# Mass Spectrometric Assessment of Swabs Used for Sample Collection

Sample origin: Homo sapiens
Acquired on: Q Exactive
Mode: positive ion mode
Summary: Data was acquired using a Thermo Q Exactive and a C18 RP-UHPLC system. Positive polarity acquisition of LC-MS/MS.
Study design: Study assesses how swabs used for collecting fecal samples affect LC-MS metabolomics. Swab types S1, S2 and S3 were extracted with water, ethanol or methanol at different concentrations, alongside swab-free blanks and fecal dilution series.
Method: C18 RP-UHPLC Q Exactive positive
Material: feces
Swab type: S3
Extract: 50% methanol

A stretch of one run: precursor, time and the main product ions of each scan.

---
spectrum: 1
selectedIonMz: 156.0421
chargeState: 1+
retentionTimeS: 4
mz: [72.937, 74.097, 90.948, 108.958, 113.964, 114.949, 114.965, 115.964, 130.063, 131.974, 132.958, 140.047, 149.984, 156.042]
ab: [44, 15, 21, 8, 76, 2, 6, 3, 12, 40, 10, 7, 2, 100]

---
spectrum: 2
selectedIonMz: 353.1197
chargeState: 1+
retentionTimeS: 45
mz: [70.066, 84.081, 120.081, 125.847, 331.012, 353.122]
ab: [14, 4, 5, 4, 5, 100]

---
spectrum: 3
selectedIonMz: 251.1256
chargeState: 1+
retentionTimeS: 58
mz: [70.065, 80.073, 81.070, 84.081, 85.923, 87.044, 95.086, 97.029, 107.086, 125.059, 125.096, 136.076, 161.061, 233.115, 251.126]
ab: [5, 3, 4, 3, 2, 2, 3, 2, 3, 2, 4, 3, 3, 5, 100]

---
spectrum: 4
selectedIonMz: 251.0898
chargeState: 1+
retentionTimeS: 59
mz: [70.065, 84.081, 95.049, 96.029, 125.097, 127.039, 143.107, 161.061, 191.070, 193.819, 236.079, 251.088]
ab: [7, 5, 7, 5, 5, 5, 6, 5, 6, 5, 6, 100]

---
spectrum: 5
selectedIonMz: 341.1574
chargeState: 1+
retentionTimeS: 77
mz: [70.065, 104.107, 323.149, 341.158]
ab: [7, 8, 5, 100]

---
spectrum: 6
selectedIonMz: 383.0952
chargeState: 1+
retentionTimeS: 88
mz: [70.066, 221.079, 338.893, 383.092]
ab: [9, 7, 7, 100]

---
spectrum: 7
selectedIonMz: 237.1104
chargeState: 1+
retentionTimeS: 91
mz: [109.065, 151.040, 177.090, 178.087, 191.071, 194.079, 220.095, 237.110]
ab: [6, 10, 5, 8, 7, 4, 9, 100]

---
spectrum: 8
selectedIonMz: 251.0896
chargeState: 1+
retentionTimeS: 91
mz: [70.066, 87.044, 98.976, 125.097, 161.060, 167.071, 212.223, 251.089]
ab: [5, 6, 5, 5, 9, 7, 5, 100]

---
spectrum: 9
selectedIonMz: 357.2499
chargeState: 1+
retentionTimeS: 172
mz: [70.066, 112.087, 357.251]
ab: [100, 57, 14]

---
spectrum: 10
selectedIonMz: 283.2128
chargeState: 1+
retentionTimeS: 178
mz: [70.066, 112.087, 283.213]
ab: [100, 63, 12]

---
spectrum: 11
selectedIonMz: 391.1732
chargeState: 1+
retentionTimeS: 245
mz: [69.034, 70.066, 93.070, 95.049, 99.044, 107.086, 109.065, 109.101, 119.086, 123.080, 125.096, 135.081, 147.080, 163.112, 373.199, 391.173]
ab: [1, 1, 1, 1, 1, 1, 1, 1, 1, 1, 1, 1, 1, 1, 1, 100]

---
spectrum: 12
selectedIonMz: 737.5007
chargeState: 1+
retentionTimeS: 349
mz: [66.030, 79.054, 81.033, 81.070, 93.070, 109.102, 137.096, 184.074, 381.313, 590.970, 596.797, 646.735, 713.395, 737.505]
ab: [4, 8, 5, 12, 6, 6, 5, 10, 5, 7, 5, 6, 6, 100]
